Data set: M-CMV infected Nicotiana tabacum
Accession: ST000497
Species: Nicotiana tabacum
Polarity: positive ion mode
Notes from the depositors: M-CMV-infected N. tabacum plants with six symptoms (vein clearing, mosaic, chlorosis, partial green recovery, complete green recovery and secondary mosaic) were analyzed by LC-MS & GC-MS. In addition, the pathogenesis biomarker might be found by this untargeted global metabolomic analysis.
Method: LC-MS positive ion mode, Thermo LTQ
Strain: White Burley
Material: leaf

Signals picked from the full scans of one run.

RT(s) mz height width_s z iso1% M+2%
331 379.3 2.2e5 2 1 23 -
331 637.4 2.1e5 2 1 46 17
331 659.6 8.7e4 1 1 38 18
331 759.8 1.9e5 5 1 56 -
331 723.8 1.0e5 2 1 49 21
332 847.8 2.2e5 3 1 53 22
332 780.8 1.5e5 5 1 58 -
332 677.7 1.0e5 2 1 58 28
332 370.3 2.5e5 2 1 23 -
332 375.4 1.2e5 2 - - -
333 520.6 2.7e5 2 1 30 -
333 542.5 1.0e5 2 - - -
333 769.8 9.8e5 3 1 44 12
333 172.3 1.5e5 2 1 11 -
333 352.4 9.9e4 2 1 30 -
334 764.4 5.1e5 3 1 38 15
334 758.7 4.3e5 5 - - -
334 316.2 4.3e5 2 1 22 -
334 677.7 2.9e5 2 1 46 -
334 672.4 1.8e5 2 1 20 11
334 321.4 1.4e5 2 1 26 -
334 375.5 1.4e5 2 - - -
334 299.2 1.1e5 2 - - -
334 963.9 1.2e5 5 1 52 -
335 325.3 2.7e5 2 1 18 -
335 320.2 2.2e5 2 - - -
336 801.8 1.5e5 2 1 60 -
336 885.7 4.6e5 9 1 65 -
337 332.2 1.6e5 2 1 26 -
337 907.7 2.2e5 5 1 55 -
337 865.7 9.3e4 3 1 86 -
337 496.6 7.1e5 2 1 26 8
337 518.6 4.2e5 2 1 22 -
338 372.3 3.6e5 2 - - -
338 377.5 2.4e5 2 1 22 -
338 991.8 1.6e5 3 1 49 27
339 959.8 1.6e6 3 1 53 16
340 954.5 4.7e5 3 1 52 17
340 444.3 1.7e5 3 1 37 9
340 953.8 8.9e4 3 - - -
340 372.3 4.7e5 2 1 25 -
340 377.5 3.0e5 2 1 20 -
340 784.8 1.3e5 6 - - -
340 888.8 1.2e5 14 - - -
340 536.2 1.6e5 2 1 53 -
341 412.2 4.7e5 2 1 31 4
342 887.8 1.9e5 16 - - -
342 699.7 1.4e5 15 - - -
342 785.8 3.4e5 2 1 46 17
342 780.0 1.2e5 4 - - -
342 354.4 8.9e4 2 - - -
343 829.8 4.9e5 2 1 51 24
343 601.5 2.6e5 2 1 50 14
343 824.6 9.4e4 3 1 72 -
343 256.4 9.4e5 2 1 20 -
343 278.5 1.8e5 2 - - -
343 824.1 1.2e5 2 - - -
343 511.4 9.9e4 2 - - -
344 306.2 1.0e5 2 1 26 -
344 289.4 9.6e4 2 - - -
344 915.9 1.6e5 4 1 56 22
344 705.7 9.3e4 2 1 30 18
345 970.2 9.1e4 2 - - -
345 975.8 2.6e5 2 1 58 21
345 827.8 1.3e5 3 1 65 -
345 783.8 1.1e5 4 - - -
345 630.5 1.8e5 3 1 49 17
345 304.4 1.8e5 2 1 19 -
345 786.8 1.0e5 3 - - -
346 282.4 8.4e5 2 1 19 3
346 635.7 1.7e5 2 1 32 12
346 633.6 1.2e5 2 - - -
346 909.8 9.3e4 14 1 82 -
346 353.5 3.3e6 2 1 19 2
346 347.7 3.8e5 3 - - -
346 681.9 2.2e5 2 - - -
346 634.2 9.8e4 3 - - -
346 421.2 9.6e4 2 1 25 -
347 348.3 4.7e6 2 1 19 3
347 683.0 2.5e6 2 1 28 7
347 331.2 5.7e5 2 1 14 -
347 96.1 1.2e5 15 - - -
347 777.8 5.3e5 5 1 49 -
347 772.4 2.8e5 4 1 54 24
347 601.5 2.3e5 2 1 40 -
348 973.9 9.9e4 3 1 81 -
348 374.3 3.3e5 2 1 25 -
348 379.4 2.0e5 2 1 27 -
348 228.3 1.6e5 2 - - -
348 408.3 8.4e4 2 1 33 -
349 524.6 1.8e5 2 1 30 9
349 779.8 1.5e5 6 1 49 22
350 756.7 2.4e5 3 1 43 20
350 504.4 9.8e4 2 - - -
351 941.9 4.7e5 5 1 61 16
351 228.3 2.4e5 2 1 13 2
351 936.5 1.4e5 4 1 44 18
351 771.8 1.4e5 4 1 64 -
352 813.7 8.4e5 2 1 50 17
352 808.8 2.7e5 2 1 25 -
